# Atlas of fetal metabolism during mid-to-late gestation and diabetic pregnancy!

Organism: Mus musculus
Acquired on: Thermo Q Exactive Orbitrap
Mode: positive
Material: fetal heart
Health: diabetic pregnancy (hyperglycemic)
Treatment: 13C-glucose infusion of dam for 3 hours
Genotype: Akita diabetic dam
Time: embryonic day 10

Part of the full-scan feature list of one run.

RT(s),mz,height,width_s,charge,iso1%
1311,138.0707,1.0e4,291,-,-
1311,155.9904,7.6e3,305,-,-
1321,173.0172,3.8e4,268,-,-
1321,121.0192,2.0e4,251,-,-
1321,118.0060,7.2e3,327,-,-
1321,143.0305,5.4e3,179,-,-
1324,233.9678,2.4e4,322,-,-
1324,218.9844,1.4e4,323,-,-
1324,219.9713,1.4e4,298,-,-
1324,251.9935,5.6e3,306,-,-
1324,164.0248,4.6e3,87,-,-
1324,176.9617,4.2e3,59,-,-
1328,212.0770,8.1e3,158,-,-
1328,335.9071,7.8e3,309,-,-
1328,271.0905,5.5e3,222,-,-
1331,164.0671,8.2e4,366,1,5
1331,97.9919,6.4e4,337,-,-
1331,180.0446,3.2e4,355,-,-
1331,269.0047,2.5e4,272,-,-
1331,157.0287,2.0e4,301,-,-
1331,163.0296,1.9e4,331,-,-
1331,453.9028,1.4e4,279,-,-
1331,165.0677,9.3e3,345,-,-
1331,140.0214,8.1e3,341,-,-
1331,125.0382,8.0e3,352,-,-
1331,282.9253,8.0e3,287,-,-
1331,191.0277,6.7e3,222,-,-
1331,79.0143,5.0e3,70,-,-
1331,223.0506,4.8e3,94,-,-
1331,312.9000,4.3e3,24,-,-
1335,212.0131,2.7e4,132,-,-
1335,199.9804,1.3e4,290,-,-
1335,95.0402,1.3e4,240,-,-
1335,419.9153,1.0e4,290,-,-
1335,139.0295,1.0e4,240,-,-
1335,162.0455,7.3e3,219,-,-
1335,217.0073,5.9e3,291,-,-
1335,190.1441,5.8e3,345,-,-
1335,281.9707,5.7e3,244,-,-
1335,115.0758,5.2e3,370,-,-
1335,242.1579,4.8e3,94,-,-
1338,247.9832,1.6e4,291,-,-
1338,260.9976,1.5e4,305,-,-
1338,116.0024,1.3e4,316,-,-
1338,174.0136,8.1e3,258,-,-
1338,183.0981,7.2e3,312,-,-
1338,304.9868,6.6e3,301,-,-
1338,79.0296,5.2e3,52,-,-
1338,421.3221,5.1e3,356,-,-
1338,336.9526,4.9e3,144,-,-
1342,212.1759,3.0e4,31,-,-
1342,159.0079,1.0e4,222,-,-
1342,375.9254,9.7e3,287,-,-
1342,263.9608,8.8e3,283,-,-
1342,245.0200,7.0e3,287,-,-
1345,166.0464,4.5e4,326,1,14
1345,203.9938,8.6e3,287,-,-
1345,100.0249,6.7e3,335,-,-
1345,113.0602,4.5e3,151,-,-
1349,182.0292,8.0e3,226,-,-
1349,240.9982,7.7e3,283,-,-
1349,148.0606,5.1e3,335,-,-
1352,224.0761,1.1e4,211,-,-
1352,195.9776,1.0e4,143,-,-
1356,182.0239,6.6e4,290,-,-
1356,135.0669,3.6e4,310,-,-
1356,140.9973,2.0e4,254,-,-
1356,197.0092,1.8e4,261,-,-
1356,236.8979,6.6e3,327,-,-
1356,171.9596,5.4e3,254,-,-
1359,139.0181,1.7e5,355,-,-
1359,137.9841,7.0e4,337,-,-
1359,162.9293,6.7e4,345,-,-
1359,141.0511,4.4e4,352,1,12
1359,122.0067,4.3e4,337,1,12
1359,136.9501,3.4e4,337,-,-
1359,96.9579,2.9e4,330,-,-
1359,291.0686,2.9e4,275,-,-
1359,304.9370,1.9e4,301,-,-
1359,239.9643,1.6e4,294,-,-
1359,275.0911,1.6e4,272,-,-
1359,220.9197,8.3e3,327,-,-
1359,200.9323,8.0e3,136,-,-
1359,261.9462,7.7e3,327,-,-
1359,212.9860,7.6e3,280,-,-
1359,130.0502,7.3e3,356,-,-
1359,260.9122,7.3e3,327,-,-
1359,180.9397,7.2e3,327,-,-
1359,284.9882,5.9e3,258,-,-
1359,130.9331,5.2e3,186,-,-
1359,155.9821,5.1e3,219,-,-
1359,223.9865,4.3e3,335,-,-
1359,160.9302,4.1e3,28,-,-
1363,290.0346,2.8e4,267,-,-
1363,274.0571,1.6e4,312,-,-
1363,356.0061,1.2e4,326,-,-
1363,163.0331,1.0e4,341,-,-
1363,179.0107,6.4e3,320,-,-
1363,284.8671,5.6e3,28,-,-
1369,257.1535,5.5e4,27,-,-
1369,212.1274,4.6e4,21,-,-
1369,346.9820,3.9e4,303,-,-
1369,304.2483,3.3e4,20,-,-
1369,212.0816,1.8e4,163,-,-
1369,394.3531,1.7e4,17,-,-
1369,350.3266,1.6e4,20,-,-
1369,166.9752,1.2e4,382,-,-
1369,327.2281,1.2e4,17,-,-
1369,296.0517,1.2e4,37,-,-
1369,126.0529,1.1e4,24,-,-
1369,218.9363,8.8e3,37,-,-
1369,394.9683,8.0e3,24,-,-
1369,239.1283,7.8e3,13,-,-
1369,202.0688,7.3e3,337,-,-
1369,287.2219,7.2e3,30,-,-
1373,279.1593,1.8e5,23,1,17
1373,278.2116,1.8e5,17,1,18
1373,432.2384,1.2e5,20,1,28
1373,295.2382,8.9e4,17,1,16
1373,415.2117,8.1e4,20,1,26
1373,258.2429,5.9e4,17,-,-
1373,288.2535,5.6e4,20,1,20
1373,212.0604,5.2e4,41,-,-
1373,212.0869,5.0e4,30,-,-
1373,262.2379,4.6e4,23,-,-
1373,351.9375,4.4e4,329,-,-
1373,339.2643,4.2e4,20,-,-
1373,318.3004,4.2e4,20,-,-
1373,212.1057,3.6e4,41,-,-
1373,374.9034,3.4e4,340,-,-
1373,375.9375,3.0e4,23,-,-
1373,418.8933,2.9e4,343,-,-
1373,332.2795,2.7e4,20,-,-
1373,293.2224,2.6e4,20,-,-
1373,378.9006,2.3e4,325,-,-
1373,315.2532,2.3e4,20,-,-
1373,297.1599,2.1e4,23,-,-
1373,316.2847,1.9e4,20,-,-
1373,452.8811,1.9e4,27,-,-
1373,373.9453,1.8e4,306,-,-
1373,177.0549,1.7e4,23,-,-
1373,212.1366,1.7e4,30,-,-
1373,249.1857,1.5e4,17,-,-
1373,310.2014,1.5e4,23,-,-
1373,428.2758,1.5e4,23,-,-
1373,212.1158,1.5e4,27,-,-
1373,212.1089,1.4e4,65,-,-
1373,438.3791,1.4e4,23,-,-
1373,255.2321,1.4e4,23,-,-
1373,306.3003,1.3e4,13,-,-
1373,460.2696,1.2e4,13,-,-
1373,260.2221,1.1e4,20,-,-
1373,221.0173,1.1e4,27,-,-
1373,348.3107,9.6e3,17,-,-
1373,331.1735,9.4e3,27,-,-
1373,107.0708,9.3e3,411,-,-
1373,283.2633,9.3e3,13,-,-
1373,298.2743,9.1e3,13,-,-
1373,482.4056,8.9e3,17,-,-
1373,251.1278,8.7e3,31,-,-
1373,256.2272,7.7e3,13,-,-
1373,272.0331,7.4e3,21,-,-
1376,228.1961,1.0e5,23,1,16
1376,250.0511,8.9e4,41,1,9
1376,238.1803,8.2e4,20,1,16
1376,117.0703,7.2e4,20,-,-
1376,224.2011,6.9e4,17,-,-
1376,272.2586,5.2e4,20,-,-
1376,212.0847,4.7e4,121,-,-
1376,256.0591,4.5e4,44,-,-
1376,222.1491,4.3e4,20,-,-
1376,212.1309,4.3e4,20,-,-
1376,212.0635,4.0e4,23,-,-
1376,214.1803,3.7e4,23,-,-
1376,200.1648,3.5e4,23,-,-
1376,212.1786,3.3e4,37,-,-
1376,244.2272,3.2e4,20,-,-
1376,186.1855,2.9e4,20,-,-
1376,213.0946,2.7e4,30,-,-
1376,406.2226,2.6e4,23,-,-
1376,166.0866,2.6e4,20,-,-
1376,258.2065,2.4e4,27,-,-
1376,230.2116,2.2e4,17,-,-
1376,267.2067,2.2e4,17,-,-
1376,216.1961,2.2e4,20,-,-
1376,300.2898,2.2e4,20,-,-
1376,234.1855,2.1e4,20,-,-
1376,198.1857,2.1e4,17,-,-
1376,381.2976,2.0e4,17,-,-
1376,330.2175,2.0e4,23,-,-
1376,212.0334,1.9e4,48,-,-
1376,353.2663,1.9e4,17,-,-
1376,316.1884,1.8e4,27,-,-
1376,423.2492,1.8e4,23,-,-
1376,353.2069,1.8e4,23,-,-
1376,246.1965,1.7e4,20,-,-
1376,212.0728,1.7e4,27,-,-
1376,161.0963,1.6e4,20,-,-
1376,299.2582,1.6e4,23,-,-
1376,269.1859,1.6e4,17,-,-
1376,177.1276,1.6e4,20,-,-
1376,370.9821,1.5e4,37,-,-
1376,211.1697,1.5e4,20,-,-
1376,318.9388,1.5e4,37,-,-
1376,227.2005,1.5e4,23,-,-
1376,257.2221,1.5e4,20,-,-
1376,294.2065,1.5e4,20,-,-
1376,545.9993,1.5e4,23,-,-
1376,261.1598,1.5e4,27,-,-
1376,268.1908,1.4e4,27,-,-
1376,286.2743,1.4e4,17,-,-
1376,113.1078,1.3e4,30,-,-
1376,219.0991,1.3e4,20,-,-
1376,313.1903,1.3e4,17,-,-
1376,240.1961,1.3e4,17,-,-
1376,265.1913,1.3e4,20,-,-
1376,162.1126,1.3e4,23,-,-
1376,376.3424,1.2e4,17,-,-
1376,236.1646,1.2e4,17,-,-
1376,311.9450,1.1e4,296,-,-
1376,335.1578,1.1e4,27,-,-
1376,328.2025,1.1e4,17,-,-
1376,232.1909,1.1e4,20,-,-
1376,285.2171,1.1e4,13,-,-
1376,150.0269,1.1e4,34,-,-
1376,146.1177,1.1e4,34,-,-
1376,212.1646,9.9e3,20,-,-
1376,212.0784,9.8e3,52,-,-
1376,242.1754,9.3e3,20,-,-
1376,194.1541,9.2e3,56,-,-
1376,91.0549,9.1e3,20,-,-
1376,264.1960,9.0e3,13,-,-
1376,170.1542,8.9e3,17,-,-
1376,388.2119,8.5e3,13,-,-
1376,331.2014,8.2e3,17,-,-
1376,340.0414,7.8e3,34,-,-
1376,315.1495,7.2e3,48,-,-
1376,344.3162,7.2e3,13,-,-
1376,149.0600,6.7e3,34,-,-
1379,237.1963,1.8e5,23,1,15
1379,249.1963,1.8e5,20,1,16
1379,250.1804,1.1e5,20,1,16
1379,256.2636,8.3e4,20,1,15
1379,158.1542,7.6e4,23,-,-
1379,236.0738,6.1e4,20,-,-
1379,228.2325,6.1e4,17,-,-
1379,200.2012,5.6e4,17,-,-
1379,172.1698,4.8e4,20,-,-
1379,210.1857,4.7e4,17,-,-
1379,209.0691,4.5e4,45,-,-
1379,225.1963,4.2e4,20,-,-
1379,220.1698,3.9e4,17,-,-
1379,223.1807,3.7e4,20,-,-
1379,405.1999,3.6e4,27,-,-
1379,151.0868,3.0e4,23,-,-
1379,284.1969,2.9e4,41,-,-
1379,222.1853,2.8e4,20,-,-
1379,214.2168,2.5e4,13,-,-
1379,144.1385,2.2e4,23,-,-
1379,242.2479,1.9e4,17,-,-
1379,338.3419,1.7e4,17,-,-
1379,156.1385,1.7e4,23,-,-
1379,165.1025,1.6e4,23,-,-
1379,264.2073,1.4e4,13,-,-
1379,154.1228,1.4e4,27,-,-
1379,230.1179,1.3e4,23,-,-
1379,174.1491,1.3e4,27,-,-
1379,212.0516,1.2e4,48,-,-
1379,616.1767,1.2e4,38,-,-
1379,680.4806,1.1e4,17,-,-
1379,263.2119,1.1e4,17,-,-
1379,115.1234,1.0e4,20,-,-
1379,241.0860,9.9e3,24,-,-
1379,283.2017,9.9e3,13,-,-
1379,163.0756,9.7e3,23,-,-
1379,208.1811,9.4e3,17,-,-
1379,299.3056,9.3e3,155,-,-
1379,182.1178,9.2e3,27,-,-
1379,223.1693,8.8e3,20,-,-
1379,213.1851,8.8e3,24,-,-
1379,327.0782,8.4e3,13,-,-
1379,140.9592,8.2e3,41,-,-
1379,204.1599,6.6e3,70,-,-
1383,169.1338,3.5e4,30,-,-
1383,400.8877,2.9e4,56,-,-
1383,188.9579,2.9e4,31,-,-
1383,180.1021,2.5e4,23,-,-
1383,236.2011,2.3e4,17,-,-
1383,396.9160,2.2e4,110,-,-
1383,433.3572,2.1e4,17,-,-
1383,313.9833,1.8e4,63,-,-
1383,219.0475,1.7e4,13,-,-
1383,162.0915,1.3e4,24,-,-
1383,122.0968,1.3e4,23,-,-
1383,226.1227,1.2e4,17,-,-
1383,179.1180,9.3e3,32,-,-
1383,150.0915,9.2e3,20,-,-
1383,288.2073,8.5e3,13,-,-
1383,250.1915,7.9e3,21,-,-
1383,136.1123,7.2e3,39,-,-
1386,220.1333,5.0e4,27,-,-
1386,202.1230,4.6e4,20,-,-
1386,181.1701,2.5e4,17,-,-
1386,190.9575,2.4e4,27,-,-
1386,195.1859,2.3e4,20,-,-
1386,139.1232,1.8e4,34,-,-
1386,245.2014,1.7e4,13,-,-
1386,261.1961,1.1e4,14,-,-
1386,167.1545,9.8e3,13,-,-
1386,204.1386,6.1e3,14,-,-
1389,246.2429,2.0e5,17,1,15
1389,274.2740,1.9e5,21,1,17
1389,158.0967,2.2e4,24,-,-
1389,198.0916,1.3e4,14,-,-
1389,226.1594,1.3e4,21,-,-
1389,219.1493,9.8e3,61,-,-
1389,195.1134,6.9e3,28,-,-
1389,285.2899,6.0e3,14,-,-
1389,208.9348,5.7e3,79,-,-
1393,218.2116,7.8e4,17,1,12
1393,122.0604,7.4e4,24,-,-
1393,144.0810,1.2e4,17,-,-
1393,186.9526,6.4e3,208,-,-
1393,147.0554,5.1e3,25,-,-
1393,137.0711,4.8e3,32,-,-
1393,397.9157,4.6e3,61,-,-
1393,117.1390,4.1e3,90,-,-
1396,138.0663,1.9e4,45,-,-
1396,184.1698,1.6e4,38,-,-
1396,614.5717,7.2e3,46,-,-
1396,262.9436,4.6e3,76,-,-
1407,338.8840,4.9e3,72,-,-
1407,164.9707,4.4e3,134,-,-
1411,151.0326,6.9e3,25,-,-
1411,145.9856,4.8e3,69,-,-
1411,642.6030,4.7e3,40,-,-
1418,242.2842,2.0e4,51,-,-
1418,270.3153,6.9e3,43,-,-
1418,298.3468,5.9e3,40,-,-
1429,212.1753,1.9e4,18,-,-
1432,214.2529,1.7e4,65,-,-
1436,214.9837,5.5e3,201,-,-
1444,196.0131,5.3e3,184,-,-
1444,244.2633,4.5e3,54,-,-
1444,287.2216,4.4e3,119,-,-
1454,207.0178,4.6e3,108,-,-
1458,180.9818,7.2e3,212,-,-
1458,500.8901,4.6e3,202,-,-
1465,495.9344,5.2e3,148,-,-
1465,210.0284,4.6e3,101,-,-
1469,212.1795,1.7e4,61,-,-
1472,257.2219,4.5e3,215,-,-
1476,392.9598,4.9e3,148,-,-
1476,169.0021,4.7e3,141,-,-
1480,513.9451,4.5e3,127,-,-
1480,281.2668,4.0e3,94,-,-
1483,258.2792,4.8e3,109,-,-
1483,296.2583,4.1e3,65,-,-
1487,212.0912,5.0e4,29,-,-
1487,194.1541,7.7e3,54,-,-
1487,518.9004,4.1e3,98,-,-
1491,212.0741,9.8e3,112,-,-
1494,135.1170,5.4e3,141,-,-
1498,212.0637,1.7e4,18,-,-
1498,324.1441,4.2e3,187,-,-
1505,304.2997,1.6e4,54,1,26
1509,219.1956,4.6e3,222,-,-
1509,468.3893,4.2e3,137,-,-
1509,361.1754,4.1e3,122,-,-
1513,230.2479,6.2e4,44,1,16
1513,366.2106,5.1e3,188,-,-
1516,309.1808,4.1e3,223,-,-
1520,409.2445,7.6e3,222,-,-
1520,171.1050,5.0e3,58,-,-
1520,230.2113,4.4e3,135,-,-
1520,331.1860,4.2e3,58,-,-
1523,120.0811,4.0e3,65,-,-
1527,209.1537,4.2e3,194,-,-
1527,241.2164,4.0e3,71,-,-
1530,171.1207,6.9e3,144,-,-
1530,297.2422,4.0e3,90,-,-
1534,212.1762,3.2e4,47,-,-
1538,202.2167,3.2e4,36,1,14
1538,212.0529,1.2e4,75,-,-
1538,228.2686,9.5e3,54,-,-
1538,194.1291,4.3e3,76,-,-
1538,141.0659,4.2e3,54,-,-
1538,241.1798,4.0e3,104,-,-
1538,273.1440,4.0e3,36,-,-
1541,171.1051,5.9e3,43,-,-
1541,167.0818,4.2e3,65,-,-
1545,212.0112,2.2e4,22,-,-
1545,344.2271,5.7e3,254,-,-
1545,424.3630,4.6e3,236,-,-
1545,149.0600,4.2e3,54,-,-
1545,231.1591,4.0e3,47,-,-
1545,215.1025,4.0e3,54,-,-
1548,171.0884,1.2e4,89,-,-
1548,115.0758,4.9e3,209,-,-
1548,227.1639,4.7e3,173,-,-
